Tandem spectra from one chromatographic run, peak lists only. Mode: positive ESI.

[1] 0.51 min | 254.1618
MAJOR [>30%]: 195.1155,254.1633. MODERATE [5-30%]: 125.0725,167.1130,194.1284,250.0302. MINOR [<5%]: 91.8881,162.0366,196.1189,200.0468,213.9240,231.9283.

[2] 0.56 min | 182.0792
MAJOR [>30%]: 136.0766,165.0546,182.0789. MODERATE [5-30%]: 97.9695,113.9645,119.0487,123.0428,131.9737,137.0835,141.9544,163.9398. MINOR [<5%]: 84.9618,117.0552,119.0708,124.0427,139.9680,147.0427,157.1298,157.8548,158.1680.

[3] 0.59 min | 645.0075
MAJOR [>30%]: 365.1036,645.0067. MODERATE [5-30%]: 85.0297,128.0409,164.9292,203.0493,233.0634,301.0755,302.1351,326.8484,340.0146,347.1027,351.0618,353.0930,360.9749,362.1007,366.1039,366.1356,367.0161,457.9728,465.9460,520.5481,560.5950,563.1730,582.0421,622.0263,642.0137,643.1976.

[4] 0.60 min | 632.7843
MAJOR [>30%]: 233.0540,234.0628,360.9697. MODERATE [5-30%]: 191.1189,192.0548,195.0683,211.0483,213.0057,219.0528,245.0831,268.9622,301.0883,306.0373,307.0617,311.0889,317.9481,318.9608,321.0855,360.9229,361.9697,477.0754,487.5762,487.8773,498.9806,554.1171,632.7886. MINOR [<5%]: 364.2748,545.1123.

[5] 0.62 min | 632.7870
MAJOR [>30%]: 233.0574,360.9680. MODERATE [5-30%]: 187.0526,200.0414,219.0414,232.8188,312.1118,316.9814,318.9612,330.9966,361.9683,365.1090,382.0662,487.8648,614.7787. MINOR [<5%]: 148.0414,271.0573,291.0104,295.0593,325.1154,362.9785,367.0353,369.1240,451.0853,516.9025,597.2419,608.7230,630.2329.

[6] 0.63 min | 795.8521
MAJOR [>30%]: 182.0826. MODERATE [5-30%]: 123.0460,136.0757,165.0567,173.0834,175.1644,183.0859,351.9672,360.3798,365.1009,378.9659,381.9446,452.3520,493.0612,497.9070,515.5430,573.3574,632.7997,644.0007,670.9125,673.0308,688.3854,770.6422,795.8528. MINOR [<5%]: 147.0471,175.0588,431.8899,481.1531.

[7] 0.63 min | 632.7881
MAJOR [>30%]: 233.0552,360.9663. MODERATE [5-30%]: 192.0540,234.0580,361.9678,614.7705. MINOR [<5%]: 191.0556,232.1148,273.0851,342.0824,365.1116,487.8736,509.0746.

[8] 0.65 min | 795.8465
MAJOR [>30%]: 182.0820. MODERATE [5-30%]: 136.0768,165.0533,171.0629,175.0580,183.0836,184.0855,273.0962,293.0514,360.9631,361.9665,365.1107,370.0224,401.8692,404.0541,453.0588,460.9310,476.9536,524.9929,540.1649,556.8005,573.0558,588.0710,600.9052,644.0175,644.7570,726.8837,763.0380.

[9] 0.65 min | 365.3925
MAJOR [>30%]: 347.0939. MODERATE [5-30%]: 133.1017,163.0458,167.0148,172.0024,175.1360,185.0376,203.0535,214.0427,220.9121,237.9298,270.9933,283.1316,300.9814,317.0962,323.8750,337.2095,339.2229,348.0865,353.8618.

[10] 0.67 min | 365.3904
MAJOR [>30%]: 166.8649,347.0966,353.8773. MODERATE [5-30%]: 95.0844,133.0179,143.0470,200.0918,209.0209,226.0426,238.9926,272.9483,305.0907,317.0827,319.1618,337.1307,342.9633,344.8750,346.0168,348.0886.

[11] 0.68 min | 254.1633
MAJOR [>30%]: 195.1120,254.1609. MODERATE [5-30%]: 167.1165,194.1319,196.1157,237.1378. MINOR [<5%]: 97.0677,117.0715,123.0600,132.0076,137.0169,153.0598,154.0750,177.0086,183.9129,213.9258,220.1032,224.1327,232.0590,238.1482,244.8467.

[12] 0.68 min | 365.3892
MAJOR [>30%]: 99.0784,166.8638,195.0214,203.0560,281.1596,291.8893,346.7706,347.0880,349.1399. MODERATE [5-30%]: 153.0364,169.0312,203.0209,259.0766,270.0375,283.1243,289.9011,311.0540,314.9591,325.0310,339.2210,347.1422,348.0946.

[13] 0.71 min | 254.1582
MAJOR [>30%]: 195.1135,254.1613. MODERATE [5-30%]: 125.0723,167.1170,194.1278,196.1123. MINOR [<5%]: 98.0654,126.0639,135.0803,147.0644,166.1327,169.9321,185.0965,192.9482,194.2204,195.0564,197.1184,204.9804,231.9398,246.0542.

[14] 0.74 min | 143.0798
MAJOR [>30%]: 143.0808. MODERATE [5-30%]: 85.0710,102.0177,113.9647,115.0493,120.0216,131.9730,135.9693,140.8213. MINOR [<5%]: 114.9636,137.8356.

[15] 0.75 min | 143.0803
MAJOR [>30%]: 143.0808. MODERATE [5-30%]: 97.9688,115.0506,131.9775. MINOR [<5%]: 84.9623,90.9497,113.9653,116.9803,141.0453.

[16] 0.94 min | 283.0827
MAJOR [>30%]: 283.0797. MODERATE [5-30%]: 87.0918,109.1004,163.1478,232.8747,240.8927,247.1073,275.1518.

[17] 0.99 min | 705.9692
MAJOR [>30%]: 644.0098. MODERATE [5-30%]: 119.0327,191.0207,236.9304,274.9388,286.9973,314.9532,322.9991,336.9467,364.1152,365.0984,397.9319,404.0427,444.9211,446.9617,471.7255,520.8039,536.7316,582.0287,599.9085,602.0067,619.4922,622.0233,645.0145,659.9743,677.9749,682.2444.

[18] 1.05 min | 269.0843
MAJOR [>30%]: 137.0462. MODERATE [5-30%]: 136.0620,138.0535,157.9613,251.2412. MINOR [<5%]: 176.0941,193.0987.

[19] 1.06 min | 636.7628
MAJOR [>30%]: 636.7593. MODERATE [5-30%]: 193.0601,195.0892,233.0563,325.0779,360.9697,361.9691,493.1929,525.0253. MINOR [<5%]: 190.0713,219.0363,269.0991,273.9575,293.9937,344.9713,360.9511,476.9384,488.8622,488.8880,508.8481,509.8451,518.9901,582.8340,616.7655,633.7543,633.7980.

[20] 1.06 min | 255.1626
MAJOR [>30%]: 195.1131. MODERATE [5-30%]: 104.1051,115.0877,122.0972,125.0700,133.0837,163.0218,167.1181,194.1310,196.1137,221.1182,237.1305,244.9595. MINOR [<5%]: 97.1005,126.0737,175.0549,182.9816,197.1249,211.9007,240.0552.

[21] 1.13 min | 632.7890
MAJOR [>30%]: 233.0551,360.9686. MODERATE [5-30%]: 148.0432,187.0494,189.0637,192.0529,361.9724,487.8731,614.7729,616.7831,632.7895. MINOR [<5%]: 219.0398,233.0184,234.0630,235.0667,273.9340,318.9569,360.9023,615.7852.

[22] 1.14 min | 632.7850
MAJOR [>30%]: 233.0552,360.9707. MODERATE [5-30%]: 187.0507,192.0558,234.0569,318.9550,361.9715,487.8715,614.7791,632.7899. MINOR [<5%]: 232.8174,235.0583,342.9605.

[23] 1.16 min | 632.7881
MAJOR [>30%]: 233.0556,360.9688. MODERATE [5-30%]: 148.0369,192.0529,234.0587,318.9618,360.9179,361.9357,361.9725,365.8702,487.8734,614.7899,615.7756,632.7927. MINOR [<5%]: 216.0547,488.8802,609.7107.

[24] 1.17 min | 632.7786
MAJOR [>30%]: 233.0567,360.9673. MODERATE [5-30%]: 192.0503,234.0557,318.9547,361.9715,487.8763,614.7750. MINOR [<5%]: 189.0623,319.7279.

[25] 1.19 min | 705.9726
MAJOR [>30%]: 644.0134,705.9830. MODERATE [5-30%]: 83.0241,233.0570,272.9497,280.0132,313.9081,336.1750,360.9591,392.9542,395.7917,437.0067,437.9196,453.4013,516.1411,516.9117,519.1373,541.1570,541.8511,582.0324,593.5723,602.0001,602.0509,603.0126,619.9678,624.6285,641.7557,645.0095.

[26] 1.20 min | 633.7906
MAJOR [>30%]: 233.0556,360.9667. MODERATE [5-30%]: 149.0462,192.0535,219.0423,234.0609,342.9588,361.9707,487.8757,614.7864. MINOR [<5%]: 189.0649,283.9077,359.0124,392.8031,430.9463,432.4279,476.9885,487.6738,487.8399,488.8786.

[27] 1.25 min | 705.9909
MAJOR [>30%]: 644.0070. MODERATE [5-30%]: 99.0433,210.0549,255.0541,291.0440,311.9584,396.0939,416.0065,504.8495,525.4650,528.4468,532.3918,578.8129,582.0179,596.7593,602.0256,608.8735,635.4515,645.0229,645.9527,646.0094,659.7543,690.0016. MINOR [<5%]: 206.9537,389.9945,441.8643,477.8812,561.9955.

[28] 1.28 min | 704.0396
MAJOR [>30%]: 644.0070. MODERATE [5-30%]: 198.9570,291.9422,332.9046,336.9386,365.1086,405.9220,427.0276,439.9923,440.8417,447.1087,483.4906,489.8469,503.8940,514.7267,533.2223,538.0069,541.4911,561.9992,582.0161,583.0150,602.0253,612.0936,639.9531,645.0204,646.0109,685.9835.

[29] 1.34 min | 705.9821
MAJOR [>30%]: 644.0187,705.9756. MODERATE [5-30%]: 83.0211,235.8822,297.9997,303.9312,309.0856,311.9512,354.9437,410.9635,435.1326,448.3390,458.9225,471.8477,521.9803,528.2098,535.9117,561.9863,603.0260,606.0757,607.4696,622.0179,629.0286,643.8560,645.0187,677.9882,685.9720,690.8839.

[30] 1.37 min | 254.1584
MAJOR [>30%]: 195.1138,254.1615. MODERATE [5-30%]: 125.0723,167.1179,194.1287,196.1162. MINOR [<5%]: 153.0661,212.1436,234.9514,237.1291,238.1384.

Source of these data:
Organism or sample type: Homo sapiens
Instrument: maXis impact HD
Sample: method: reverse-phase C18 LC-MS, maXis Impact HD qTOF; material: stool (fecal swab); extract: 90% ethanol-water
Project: American Gut Phase 1 - Metabolomics
